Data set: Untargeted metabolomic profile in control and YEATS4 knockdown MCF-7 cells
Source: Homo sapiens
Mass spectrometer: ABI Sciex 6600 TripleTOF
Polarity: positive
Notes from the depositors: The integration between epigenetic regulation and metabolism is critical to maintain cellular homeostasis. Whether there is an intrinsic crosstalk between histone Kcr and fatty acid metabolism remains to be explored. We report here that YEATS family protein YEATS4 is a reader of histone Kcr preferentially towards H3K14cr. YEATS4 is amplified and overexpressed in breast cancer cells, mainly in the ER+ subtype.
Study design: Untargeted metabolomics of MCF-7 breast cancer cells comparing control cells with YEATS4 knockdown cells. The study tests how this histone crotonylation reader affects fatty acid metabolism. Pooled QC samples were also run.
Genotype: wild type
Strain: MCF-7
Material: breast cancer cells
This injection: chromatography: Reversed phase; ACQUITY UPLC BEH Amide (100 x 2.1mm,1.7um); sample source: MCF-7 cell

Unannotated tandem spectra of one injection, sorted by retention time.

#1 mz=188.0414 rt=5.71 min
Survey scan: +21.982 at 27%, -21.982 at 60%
• 43.018 / 25%
• 44.051 / 25%
• 55.056 / 25%
• 56.963 / 50%
• 72.082 / 75%
• 84.047 / 100%
• 100.075 / 75%
• 114.093 / 50%
• 137.966 / 50%
• 152.057 / 50%

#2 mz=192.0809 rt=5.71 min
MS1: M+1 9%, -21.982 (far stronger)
• 43.056 / 33%
• 57.041 / 33%
• 60.058 / 33%
• 65.924 / 33%
• 72.044 / 67%
• 73.030 / 67%
• 97.077 / 67%
• 98.060 / 33%
• 100.078 / 33%
• 102.095 / 100%

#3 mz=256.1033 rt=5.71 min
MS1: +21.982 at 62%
• 45.033 / 9%
• 60.081 / 9%
• 71.077 / 9%
• 86.100 / 60%
• 89.062 / 9%
• 104.108 / 38%
• 124.041 / 19%
• 125.005 / 47%
• 166.069 / 100%
• 184.078 / 38%

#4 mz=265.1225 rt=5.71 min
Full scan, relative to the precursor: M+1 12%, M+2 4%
• 81.047 / 8%
• 122.075 / 100%
• 144.053 / 17%

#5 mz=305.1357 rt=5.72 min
• 81.048 / 7%
• 120.004 / 8%
• 122.075 / 100%
• 144.052 / 19%
• 150.060 / 4%
• 164.034 / 11%

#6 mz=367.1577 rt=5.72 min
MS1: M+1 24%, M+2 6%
• 81.045 / 7%
• 122.075 / 49%
• 128.956 / 15%
• 164.036 / 5%
• 176.151 / 5%
• 182.072 / 9%
• 210.068 / 18%
• 228.076 / 100%
• 244.173 / 5%
• 246.088 / 21%

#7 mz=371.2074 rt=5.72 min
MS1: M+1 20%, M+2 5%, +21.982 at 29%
• 70.068 / 43%
• 74.061 / 15%
• 116.074 / 57%
• 122.075 / 15%
• 155.082 / 100%
• 159.081 / 25%
• 199.116 / 25%
• 210.136 / 20%
• 217.128 / 25%
• 256.142 / 84%

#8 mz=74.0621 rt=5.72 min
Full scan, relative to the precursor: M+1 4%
• 40.186 / 33%
• 40.928 / 29%
• 42.037 / 100%
• 43.017 / 29%
• 46.051 / 33%
• 52.761 / 33%
• 54.514 / 33%
• 56.052 / 67%
• 57.036 / 67%
• 59.036 / 33%

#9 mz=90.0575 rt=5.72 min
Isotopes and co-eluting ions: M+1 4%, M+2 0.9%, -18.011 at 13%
• 42.034 / 2%
• 43.018 / 3%
• 44.051 / 100%
• 44.997 / 7%

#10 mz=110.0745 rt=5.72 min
• 41.917 / 14%
• 54.037 / 16%
• 56.049 / 81%
• 58.067 / 16%
• 59.056 / 16%
• 66.036 / 32%
• 67.040 / 16%
• 82.053 / 32%
• 83.063 / 65%
• 93.045 / 100%

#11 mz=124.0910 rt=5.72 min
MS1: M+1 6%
• 42.035 / 100%
• 56.051 / 3%
• 80.051 / 2%
• 81.055 / 2%
• 82.050 / 2%
• 83.063 / 2%
• 97.078 / 2%

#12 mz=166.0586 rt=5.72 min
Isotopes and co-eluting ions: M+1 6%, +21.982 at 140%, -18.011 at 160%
• 46.032 / 6%
• 56.050 / 94%
• 58.068 / 4%
• 65.008 / 5%
• 74.026 / 100%
• 75.026 / 11%
• 84.046 / 8%
• 102.058 / 10%
• 103.057 / 4%
• 120.083 / 14%

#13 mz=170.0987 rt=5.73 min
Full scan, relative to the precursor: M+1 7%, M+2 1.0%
• 56.049 / 8%
• 67.043 / 3%
• 68.051 / 9%
• 81.047 / 10%
• 83.063 / 48%
• 96.070 / 28%
• 97.078 / 11%
• 109.079 / 13%
• 124.091 / 100%
• 125.074 / 3%

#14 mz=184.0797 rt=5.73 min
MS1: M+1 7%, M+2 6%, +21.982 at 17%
• 45.035 / 10%
• 60.083 / 14%
• 71.074 / 30%
• 83.063 / 20%
• 86.096 / 86%
• 96.074 / 7%
• 98.986 / 54%
• 104.115 / 5%
• 124.092 / 57%
• 125.003 / 100%

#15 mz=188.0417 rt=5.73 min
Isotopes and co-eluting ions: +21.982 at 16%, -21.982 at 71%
• 56.048 / 29%
• 58.065 / 29%
• 72.082 / 100%
• 83.000 / 29%
• 84.046 / 44%
• 85.034 / 29%
• 86.098 / 59%
• 97.065 / 44%
• 100.080 / 44%
• 139.051 / 44%

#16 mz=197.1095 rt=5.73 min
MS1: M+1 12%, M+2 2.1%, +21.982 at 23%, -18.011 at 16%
• 42.034 / 2%
• 68.052 / 9%
• 83.062 / 10%
• 93.047 / 9%
• 95.063 / 100%
• 99.059 / 2%
• 110.075 / 100%

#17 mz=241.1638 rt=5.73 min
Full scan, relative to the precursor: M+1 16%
• 58.067 / 16%
• 83.063 / 4%
• 84.083 / 7%
• 95.063 / 7%
• 98.978 / 59%
• 110.072 / 13%
• 128.113 / 7%
• 168.109 / 6%
• 196.103 / 12%
• 241.163 / 100%

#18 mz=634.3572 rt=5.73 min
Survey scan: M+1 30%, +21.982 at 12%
• 70.066 / 1%
• 90.073 / 1%
• 98.980 / 2%
• 128.955 / 1%
• 142.095 / 1%
• 241.161 / 4%
• 398.225 / 2%
• 477.003 / 2%
• 617.328 / 2%
• 634.358 / 100%

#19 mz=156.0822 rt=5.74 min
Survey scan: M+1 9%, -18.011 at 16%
• 56.050 / 13%
• 66.038 / 3%
• 68.051 / 7%
• 81.046 / 12%
• 82.057 / 13%
• 83.063 / 64%
• 93.047 / 47%
• 95.066 / 9%
• 96.059 / 66%
• 110.078 / 100%

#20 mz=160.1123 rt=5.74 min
• 55.056 / 53%
• 56.051 / 16%
• 59.050 / 12%
• 62.982 / 16%
• 68.050 / 20%
• 72.083 / 20%
• 83.064 / 16%
• 96.059 / 16%
• 100.078 / 100%
• 110.073 / 62%

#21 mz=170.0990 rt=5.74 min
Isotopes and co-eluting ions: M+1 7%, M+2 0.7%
• 56.050 / 8%
• 68.050 / 8%
• 81.046 / 11%
• 83.062 / 51%
• 95.062 / 4%
• 96.070 / 26%
• 97.078 / 13%
• 109.080 / 14%
• 124.090 / 100%
• 125.076 / 3%

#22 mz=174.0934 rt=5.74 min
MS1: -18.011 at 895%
• 56.052 / 10%
• 62.983 / 10%
• 68.054 / 10%
• 70.028 / 13%
• 81.046 / 10%
• 83.062 / 47%
• 84.047 / 40%
• 96.071 / 14%
• 101.020 / 13%
• 124.092 / 100%

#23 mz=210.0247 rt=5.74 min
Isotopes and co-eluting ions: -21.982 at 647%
• 47.982 / 33%
• 59.053 / 100%
• 70.074 / 67%
• 87.055 / 67%
• 88.079 / 67%
• 106.089 / 67%
• 117.990 / 100%
• 118.998 / 67%
• 135.138 / 67%
• 146.025 / 100%

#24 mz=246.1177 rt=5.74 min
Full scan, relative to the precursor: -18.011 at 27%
• 62.982 / 61%
• 70.068 / 100%
• 71.070 / 7%
• 72.075 / 7%
• 84.084 / 7%
• 118.088 / 7%
• 120.006 / 46%
• 164.032 / 28%
• 182.077 / 10%
• 210.072 / 7%

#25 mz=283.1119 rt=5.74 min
• 81.044 / 40%
• 121.038 / 40%
• 122.070 / 40%
• 123.055 / 40%
• 138.023 / 40%
• 141.991 / 60%
• 144.051 / 80%
• 149.032 / 100%
• 151.050 / 40%
• 155.045 / 80%

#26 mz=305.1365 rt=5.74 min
• 62.987 / 13%
• 110.075 / 17%
• 112.090 / 17%
• 120.009 / 35%
• 150.057 / 21%
• 164.035 / 100%
• 214.112 / 13%
• 232.126 / 13%
• 244.118 / 13%
• 270.099 / 13%

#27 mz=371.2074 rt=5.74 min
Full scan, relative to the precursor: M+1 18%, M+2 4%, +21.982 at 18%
• 70.068 / 100%
• 116.071 / 66%
• 127.091 / 16%
• 129.061 / 13%
• 155.086 / 92%
• 199.116 / 34%
• 212.106 / 13%
• 217.127 / 13%
• 228.142 / 16%
• 256.131 / 52%

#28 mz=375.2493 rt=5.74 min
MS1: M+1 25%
• 70.065 / 52%
• 112.088 / 35%
• 120.009 / 52%
• 128.956 / 52%
• 155.091 / 52%
• 157.112 / 35%
• 175.121 / 35%
• 217.125 / 35%
• 262.162 / 52%
• 375.250 / 100%

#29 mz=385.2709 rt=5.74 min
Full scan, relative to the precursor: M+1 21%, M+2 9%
• 70.071 / 16%
• 112.095 / 16%
• 130.106 / 16%
• 157.110 / 16%
• 169.103 / 16%
• 175.126 / 100%
• 254.166 / 24%
• 272.184 / 31%
• 368.253 / 31%
• 385.274 / 70%

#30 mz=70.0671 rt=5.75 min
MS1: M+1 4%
• 40.986 / 43%
• 42.039 / 43%
• 43.981 / 43%
• 45.909 / 43%
• 47.015 / 43%
• 49.974 / 43%
• 53.041 / 43%
• 54.012 / 43%
• 62.888 / 50%
• 70.065 / 100%

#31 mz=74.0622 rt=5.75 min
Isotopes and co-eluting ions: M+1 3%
• 42.032 / 50%
• 43.005 / 25%
• 45.034 / 100%
• 46.788 / 25%
• 46.998 / 25%
• 48.238 / 25%
• 55.652 / 25%
• 56.052 / 50%
• 57.035 / 50%
• 58.133 / 25%

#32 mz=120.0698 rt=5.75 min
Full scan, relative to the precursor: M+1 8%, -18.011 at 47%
• 46.030 / 3%
• 56.051 / 100%
• 57.034 / 16%
• 58.067 / 6%
• 59.075 / 4%
• 74.062 / 19%
• 102.094 / 7%

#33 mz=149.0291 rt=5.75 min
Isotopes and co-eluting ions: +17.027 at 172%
• 46.995 / 30%
• 48.001 / 11%
• 56.049 / 81%
• 57.032 / 15%
• 58.066 / 15%
• 65.039 / 68%
• 74.009 / 100%
• 75.011 / 66%
• 102.096 / 25%
• 103.007 / 11%

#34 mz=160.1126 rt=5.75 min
• 55.056 / 71%
• 56.052 / 13%
• 59.054 / 10%
• 60.055 / 8%
• 62.982 / 8%
• 68.052 / 8%
• 72.084 / 8%
• 83.054 / 17%
• 100.078 / 100%
• 101.061 / 15%

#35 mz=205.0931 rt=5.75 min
• 70.068 / 100%
• 71.052 / 11%
• 83.050 / 11%
• 84.087 / 11%
• 98.060 / 11%
• 115.091 / 58%
• 116.073 / 22%
• 118.069 / 11%
• 142.088 / 11%
• 146.067 / 17%

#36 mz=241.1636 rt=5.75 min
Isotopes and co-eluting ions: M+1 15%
• 58.066 / 33%
• 84.082 / 12%
• 86.099 / 11%
• 98.099 / 7%
• 98.978 / 79%
• 104.108 / 36%
• 128.107 / 7%
• 166.065 / 20%
• 196.109 / 18%
• 241.161 / 100%

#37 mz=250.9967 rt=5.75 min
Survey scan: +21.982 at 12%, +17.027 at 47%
• 58.069 / 5%
• 98.982 / 14%
• 104.107 / 9%
• 128.961 / 14%
• 144.056 / 9%
• 144.931 / 9%
• 166.067 / 9%
• 196.972 / 34%
• 223.983 / 100%
• 241.172 / 9%

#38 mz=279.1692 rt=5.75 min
• 57.073 / 10%
• 121.032 / 3%
• 122.076 / 7%
• 149.029 / 100%
• 201.052 / 7%

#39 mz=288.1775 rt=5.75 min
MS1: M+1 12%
• 60.058 / 18%
• 70.068 / 67%
• 86.062 / 53%
• 112.090 / 31%
• 114.063 / 25%
• 116.074 / 51%
• 128.958 / 74%
• 149.026 / 43%
• 158.098 / 100%
• 175.126 / 78%

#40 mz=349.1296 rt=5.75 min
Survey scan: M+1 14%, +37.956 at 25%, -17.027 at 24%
• 84.044 / 23%
• 119.087 / 15%
• 128.961 / 15%
• 130.053 / 30%
• 142.033 / 56%
• 147.081 / 38%
• 162.026 / 15%
• 170.036 / 23%
• 171.081 / 100%
• 199.060 / 15%

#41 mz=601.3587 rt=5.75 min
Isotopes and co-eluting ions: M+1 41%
• 41.945 / 6%
• 70.068 / 6%
• 78.967 / 6%
• 92.095 / 6%
• 98.062 / 6%
• 100.073 / 6%
• 213.128 / 11%
• 310.191 / 17%
• 407.241 / 100%
• 504.301 / 44%

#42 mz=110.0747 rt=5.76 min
• 49.968 / 20%
• 54.037 / 20%
• 55.034 / 40%
• 56.051 / 60%
• 58.067 / 20%
• 61.928 / 20%
• 81.048 / 60%
• 82.054 / 60%
• 83.068 / 100%
• 93.045 / 80%

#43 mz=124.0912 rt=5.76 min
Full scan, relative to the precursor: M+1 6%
• 42.034 / 100%
• 56.049 / 7%
• 81.046 / 3%
• 82.054 / 3%
• 83.062 / 2%

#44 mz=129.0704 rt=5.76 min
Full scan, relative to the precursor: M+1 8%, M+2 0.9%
• 56.050 / 26%
• 66.035 / 8%
• 83.063 / 100%

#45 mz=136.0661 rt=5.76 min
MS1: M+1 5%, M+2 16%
• 40.021 / 3%
• 55.031 / 3%
• 56.051 / 8%
• 65.015 / 5%
• 83.063 / 63%
• 91.057 / 5%
• 92.027 / 17%
• 94.041 / 8%
• 119.038 / 100%
• 136.065 / 27%

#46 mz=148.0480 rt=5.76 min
• 44.981 / 5%
• 46.996 / 26%
• 74.009 / 100%
• 88.024 / 7%
• 102.002 / 7%

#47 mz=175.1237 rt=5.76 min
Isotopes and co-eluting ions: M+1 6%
• 60.058 / 6%
• 70.067 / 100%
• 74.006 / 6%
• 112.079 / 3%
• 116.073 / 3%

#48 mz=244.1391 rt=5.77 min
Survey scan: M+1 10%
• 70.067 / 100%
• 84.047 / 6%
• 130.055 / 16%
• 147.083 / 8%

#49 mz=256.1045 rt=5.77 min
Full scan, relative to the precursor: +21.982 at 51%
• 45.034 / 11%
• 60.081 / 11%
• 70.065 / 62%
• 86.099 / 96%
• 98.980 / 17%
• 104.109 / 31%
• 123.058 / 23%
• 124.061 / 11%
• 125.002 / 65%
• 166.067 / 100%

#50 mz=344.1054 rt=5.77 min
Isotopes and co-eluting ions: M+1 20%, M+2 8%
• 98.987 / 9%
• 116.071 / 4%
• 197.045 / 8%
• 225.078 / 7%
• 241.080 / 7%
• 269.070 / 33%
• 280.075 / 7%
• 298.097 / 8%
• 326.095 / 38%
• 344.102 / 100%

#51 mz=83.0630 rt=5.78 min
• 40.946 / 5%
• 42.037 / 100%
• 43.044 / 6%
• 46.911 / 5%
• 47.911 / 5%
• 48.022 / 5%
• 49.974 / 5%
• 56.052 / 36%
• 66.037 / 6%
• 83.062 / 28%

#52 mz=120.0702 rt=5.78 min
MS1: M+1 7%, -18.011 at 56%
• 43.019 / 2%
• 46.030 / 2%
• 56.051 / 100%
• 57.035 / 15%
• 58.066 / 7%
• 59.074 / 4%
• 74.061 / 20%
• 102.093 / 5%

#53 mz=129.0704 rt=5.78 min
• 43.042 / 2%
• 56.051 / 30%
• 66.035 / 9%
• 83.063 / 100%

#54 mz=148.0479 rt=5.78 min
• 44.980 / 4%
• 46.996 / 21%
• 74.007 / 100%
• 83.063 / 3%
• 85.050 / 5%
• 88.022 / 8%
• 102.004 / 8%
• 120.013 / 4%

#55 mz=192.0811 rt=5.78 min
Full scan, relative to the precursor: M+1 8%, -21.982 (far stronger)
• 57.038 / 14%
• 58.995 / 14%
• 74.006 / 100%
• 84.049 / 14%
• 85.050 / 21%
• 88.024 / 21%
• 100.023 / 14%
• 102.005 / 14%
• 120.013 / 14%
• 146.035 / 21%

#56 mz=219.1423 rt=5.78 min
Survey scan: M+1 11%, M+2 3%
• 56.049 / 2%
• 67.056 / 2%
• 84.083 / 100%
• 129.104 / 7%
• 130.088 / 10%

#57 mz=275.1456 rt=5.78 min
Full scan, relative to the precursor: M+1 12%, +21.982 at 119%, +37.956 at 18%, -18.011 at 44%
• 83.064 / 29%
• 84.047 / 100%
• 101.073 / 5%
• 128.958 / 29%
• 129.068 / 19%
• 130.055 / 36%
• 147.080 / 9%
• 240.105 / 9%
• 241.097 / 5%
• 257.133 / 9%

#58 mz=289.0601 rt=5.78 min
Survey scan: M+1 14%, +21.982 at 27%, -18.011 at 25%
• 83.065 / 17%
• 112.025 / 55%
• 116.018 / 25%
• 130.051 / 25%
• 140.020 / 62%
• 158.034 / 34%
• 169.048 / 25%
• 186.033 / 100%
• 214.026 / 25%
• 243.057 / 65%

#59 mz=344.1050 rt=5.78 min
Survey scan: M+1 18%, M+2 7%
• 70.069 / 6%
• 98.983 / 6%
• 116.076 / 8%
• 197.047 / 10%
• 225.072 / 10%
• 241.071 / 8%
• 269.068 / 39%
• 280.091 / 10%
• 326.090 / 66%
• 344.110 / 100%

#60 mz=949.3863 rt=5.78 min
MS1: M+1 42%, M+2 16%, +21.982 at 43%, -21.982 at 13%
• 66.075 / 1%
• 82.064 / 1%
• 127.094 / 1%
• 163.113 / 1%
• 185.051 / 1%
• 203.072 / 3%
• 365.131 / 3%
• 581.746 / 2%
• 936.352 / 2%
• 949.393 / 100%

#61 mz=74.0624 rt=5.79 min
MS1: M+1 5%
• 41.004 / 33%
• 42.889 / 33%
• 45.039 / 33%
• 46.066 / 100%
• 52.287 / 33%
• 55.751 / 33%
• 56.054 / 33%
• 57.036 / 33%
• 58.030 / 33%
• 59.041 / 33%

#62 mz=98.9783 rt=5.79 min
• 42.034 / 52%
• 43.030 / 21%
• 44.045 / 10%
• 54.037 / 10%
• 54.987 / 100%
• 56.973 / 10%
• 58.071 / 10%
• 71.953 / 52%
• 80.974 / 21%
• 98.978 / 31%

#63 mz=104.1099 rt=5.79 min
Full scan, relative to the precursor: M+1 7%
• 43.019 / 12%
• 44.051 / 17%
• 44.901 / 3%
• 45.034 / 81%
• 56.050 / 3%
• 58.065 / 72%
• 59.076 / 12%
• 60.082 / 100%
• 69.040 / 3%
• 104.111 / 6%

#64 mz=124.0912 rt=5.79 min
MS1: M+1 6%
• 42.035 / 100%
• 56.052 / 3%
• 82.054 / 4%
• 83.063 / 4%
• 95.064 / 2%
• 96.070 / 2%

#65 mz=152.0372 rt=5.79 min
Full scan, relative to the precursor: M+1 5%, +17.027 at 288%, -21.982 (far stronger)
• 56.051 / 43%
• 65.039 / 11%
• 69.034 / 11%
• 70.022 / 5%
• 77.040 / 5%
• 84.046 / 100%
• 85.029 / 11%
• 106.070 / 11%
• 107.077 / 62%
• 134.063 / 16%

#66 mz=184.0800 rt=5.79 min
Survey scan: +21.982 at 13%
• 45.037 / 7%
• 60.082 / 20%
• 71.075 / 33%
• 83.000 / 11%
• 86.097 / 100%
• 98.989 / 69%
• 104.115 / 4%
• 111.010 / 6%
• 125.003 / 100%
• 184.079 / 6%

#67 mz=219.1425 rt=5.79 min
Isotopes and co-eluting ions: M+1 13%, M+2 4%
• 45.033 / 3%
• 67.055 / 3%
• 84.083 / 100%
• 86.099 / 3%
• 98.979 / 3%
• 129.109 / 5%
• 130.091 / 5%

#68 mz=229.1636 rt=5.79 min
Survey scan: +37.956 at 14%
• 58.067 / 10%
• 60.084 / 12%
• 68.052 / 5%
• 70.067 / 100%
• 84.084 / 4%
• 96.082 / 5%
• 114.057 / 12%
• 124.078 / 6%
• 142.090 / 88%
• 229.164 / 58%

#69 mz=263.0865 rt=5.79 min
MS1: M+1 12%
• 56.023 / 9%
• 60.086 / 18%
• 70.065 / 46%
• 84.083 / 18%
• 86.100 / 18%
• 99.056 / 18%
• 114.093 / 18%
• 142.091 / 100%
• 204.014 / 46%
• 229.166 / 61%

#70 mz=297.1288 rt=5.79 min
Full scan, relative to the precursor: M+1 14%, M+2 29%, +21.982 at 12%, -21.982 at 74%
• 86.099 / 40%
• 123.058 / 60%
• 128.957 / 40%
• 136.078 / 40%
• 151.052 / 100%
• 152.036 / 60%
• 169.070 / 60%
• 204.006 / 40%
• 252.118 / 40%
• 262.073 / 40%

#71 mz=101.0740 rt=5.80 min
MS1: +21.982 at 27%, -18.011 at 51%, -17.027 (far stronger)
• 41.041 / 12%
• 41.912 / 2%
• 42.034 / 2%
• 43.019 / 5%
• 44.047 / 2%
• 46.959 / 2%
• 50.023 / 2%
• 55.022 / 2%
• 56.052 / 100%
• 84.048 / 12%

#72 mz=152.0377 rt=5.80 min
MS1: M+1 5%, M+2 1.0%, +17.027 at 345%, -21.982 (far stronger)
• 41.040 / 3%
• 42.038 / 3%
• 56.050 / 53%
• 69.035 / 6%
• 70.010 / 3%
• 84.048 / 100%
• 85.033 / 9%
• 95.019 / 6%
• 107.078 / 9%
• 134.065 / 6%

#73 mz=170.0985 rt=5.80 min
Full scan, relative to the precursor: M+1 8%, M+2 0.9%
• 56.051 / 10%
• 68.051 / 8%
• 81.045 / 8%
• 83.063 / 49%
• 95.063 / 4%
• 96.070 / 21%
• 97.078 / 12%
• 107.061 / 3%
• 109.080 / 12%
• 124.092 / 100%

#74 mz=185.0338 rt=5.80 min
• 56.053 / 11%
• 67.981 / 11%
• 81.049 / 11%
• 83.063 / 50%
• 87.102 / 11%
• 96.073 / 19%
• 97.081 / 15%
• 109.080 / 11%
• 124.089 / 100%
• 125.003 / 11%

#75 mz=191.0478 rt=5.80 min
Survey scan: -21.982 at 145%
• 44.053 / 13%
• 56.051 / 13%
• 62.063 / 13%
• 62.983 / 45%
• 84.046 / 100%
• 114.059 / 9%
• 128.073 / 13%
• 130.053 / 9%
• 148.116 / 22%
• 173.033 / 13%

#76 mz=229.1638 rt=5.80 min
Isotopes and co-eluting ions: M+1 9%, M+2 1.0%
• 58.066 / 15%
• 60.082 / 20%
• 68.052 / 4%
• 70.067 / 100%
• 96.082 / 6%
• 114.057 / 10%
• 116.073 / 5%
• 124.081 / 11%
• 142.090 / 89%
• 229.162 / 62%

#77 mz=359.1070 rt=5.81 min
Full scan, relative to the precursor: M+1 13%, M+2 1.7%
• 173.035 / 3%
• 191.046 / 100%

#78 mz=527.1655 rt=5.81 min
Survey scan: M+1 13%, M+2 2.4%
• 191.046 / 66%
• 359.106 / 100%
• 381.084 / 12%
• 527.160 / 18%

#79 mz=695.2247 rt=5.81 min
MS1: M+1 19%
• 191.046 / 9%
• 359.106 / 26%
• 381.092 / 4%
• 527.167 / 100%
• 549.143 / 9%
• 695.224 / 21%

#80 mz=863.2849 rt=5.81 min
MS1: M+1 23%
• 359.101 / 8%
• 527.167 / 100%
• 549.149 / 5%
• 695.227 / 45%
• 717.198 / 26%
• 863.288 / 91%

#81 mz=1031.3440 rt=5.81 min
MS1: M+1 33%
• 191.046 / 1%
• 359.119 / 1%
• 381.090 / 1%
• 527.164 / 6%
• 695.224 / 17%
• 717.209 / 3%
• 863.292 / 15%
• 885.265 / 14%
• 1028.162 / 2%
• 1031.337 / 100%

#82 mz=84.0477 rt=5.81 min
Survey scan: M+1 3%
• 41.041 / 28%
• 42.036 / 14%
• 43.009 / 2%
• 44.014 / 4%
• 55.022 / 9%
• 56.052 / 100%
• 84.048 / 29%

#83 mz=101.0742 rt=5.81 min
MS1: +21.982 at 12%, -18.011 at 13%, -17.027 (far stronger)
• 41.041 / 20%
• 43.007 / 3%
• 44.016 / 3%
• 55.020 / 4%
• 56.050 / 100%
• 66.036 / 4%
• 84.046 / 17%

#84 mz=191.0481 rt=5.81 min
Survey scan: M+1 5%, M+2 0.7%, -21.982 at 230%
• 56.051 / 19%
• 84.047 / 100%

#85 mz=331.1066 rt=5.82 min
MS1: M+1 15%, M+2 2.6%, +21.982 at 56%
• 70.068 / 3%
• 96.014 / 3%
• 124.011 / 65%
• 139.021 / 5%
• 141.038 / 10%
• 185.030 / 100%
• 203.039 / 3%
• 242.052 / 4%
• 313.099 / 6%
• 314.082 / 3%

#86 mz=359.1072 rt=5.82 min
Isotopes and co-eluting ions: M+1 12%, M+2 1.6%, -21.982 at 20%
• 173.038 / 3%
• 185.030 / 3%
• 191.048 / 100%

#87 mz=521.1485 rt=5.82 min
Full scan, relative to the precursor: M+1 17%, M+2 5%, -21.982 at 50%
• 147.088 / 2%
• 173.036 / 2%
• 191.046 / 47%
• 207.024 / 3%
• 335.087 / 2%
• 353.089 / 84%
• 357.064 / 6%
• 358.047 / 2%
• 375.070 / 54%
• 521.147 / 100%

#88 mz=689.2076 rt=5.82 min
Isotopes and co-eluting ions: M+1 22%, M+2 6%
• 191.048 / 2%
• 353.094 / 10%
• 359.109 / 2%
• 375.070 / 6%
• 505.166 / 3%
• 507.113 / 2%
• 521.153 / 81%
• 525.113 / 9%
• 543.129 / 71%
• 689.200 / 100%

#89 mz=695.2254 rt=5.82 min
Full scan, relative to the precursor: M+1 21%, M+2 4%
• 191.048 / 3%
• 359.106 / 15%
• 381.084 / 3%
• 527.164 / 100%
• 549.143 / 8%
• 689.211 / 2%
• 695.227 / 16%

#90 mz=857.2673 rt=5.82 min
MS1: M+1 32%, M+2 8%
• 359.103 / 5%
• 521.147 / 8%
• 527.164 / 29%
• 543.139 / 3%
• 673.219 / 3%
• 689.208 / 34%
• 690.223 / 3%
• 695.209 / 7%
• 711.196 / 58%
• 857.261 / 100%

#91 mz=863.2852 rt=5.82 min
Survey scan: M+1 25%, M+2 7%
• 359.098 / 3%
• 381.087 / 2%
• 527.167 / 72%
• 549.149 / 3%
• 689.197 / 3%
• 695.224 / 34%
• 711.189 / 3%
• 717.206 / 27%
• 857.270 / 8%
• 863.279 / 100%

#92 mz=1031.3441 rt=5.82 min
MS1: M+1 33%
• 359.109 / 3%
• 381.092 / 1%
• 527.170 / 15%
• 549.149 / 2%
• 694.197 / 1%
• 695.224 / 23%
• 717.202 / 8%
• 863.300 / 31%
• 885.278 / 13%
• 1031.342 / 100%

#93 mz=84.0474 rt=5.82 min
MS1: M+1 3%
• 40.019 / 3%
• 41.040 / 31%
• 42.036 / 14%
• 43.021 / 5%
• 44.016 / 6%
• 55.019 / 11%
• 56.052 / 100%
• 66.037 / 3%
• 75.990 / 3%
• 84.047 / 23%

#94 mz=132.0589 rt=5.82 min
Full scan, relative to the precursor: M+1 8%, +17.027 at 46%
• 41.041 / 46%
• 43.030 / 15%
• 44.051 / 54%
• 56.049 / 19%
• 58.067 / 7%
• 68.051 / 100%
• 84.047 / 44%
• 85.053 / 7%
• 86.050 / 33%
• 87.038 / 7%

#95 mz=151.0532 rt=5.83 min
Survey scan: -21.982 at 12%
• 56.051 / 15%
• 84.047 / 100%

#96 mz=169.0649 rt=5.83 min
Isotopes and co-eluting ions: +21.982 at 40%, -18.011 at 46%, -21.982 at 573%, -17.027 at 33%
• 42.049 / 14%
• 45.015 / 14%
• 57.073 / 27%
• 95.057 / 14%
• 96.044 / 41%
• 98.048 / 27%
• 124.040 / 79%
• 134.066 / 54%
• 151.051 / 100%
• 152.036 / 27%

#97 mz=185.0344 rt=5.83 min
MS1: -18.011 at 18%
• 55.984 / 38%
• 56.968 / 25%
• 67.984 / 25%
• 81.997 / 25%
• 87.107 / 25%
• 96.013 / 50%
• 97.996 / 50%
• 102.971 / 38%
• 124.010 / 100%
• 125.001 / 38%

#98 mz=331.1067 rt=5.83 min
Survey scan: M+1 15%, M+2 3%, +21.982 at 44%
• 124.012 / 39%
• 139.025 / 2%
• 141.038 / 8%
• 142.022 / 4%
• 167.022 / 5%
• 185.030 / 100%
• 203.039 / 5%
• 295.088 / 2%
• 313.099 / 15%

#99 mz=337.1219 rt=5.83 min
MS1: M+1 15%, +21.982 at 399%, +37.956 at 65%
• 124.010 / 2%
• 173.034 / 7%
• 185.028 / 3%
• 191.048 / 100%

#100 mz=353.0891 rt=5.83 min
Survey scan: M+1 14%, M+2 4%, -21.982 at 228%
• 146.989 / 6%
• 173.034 / 6%
• 189.000 / 9%
• 189.983 / 9%
• 191.044 / 57%
• 207.009 / 100%
• 225.019 / 12%
• 282.051 / 15%
• 335.076 / 98%
• 336.062 / 12%
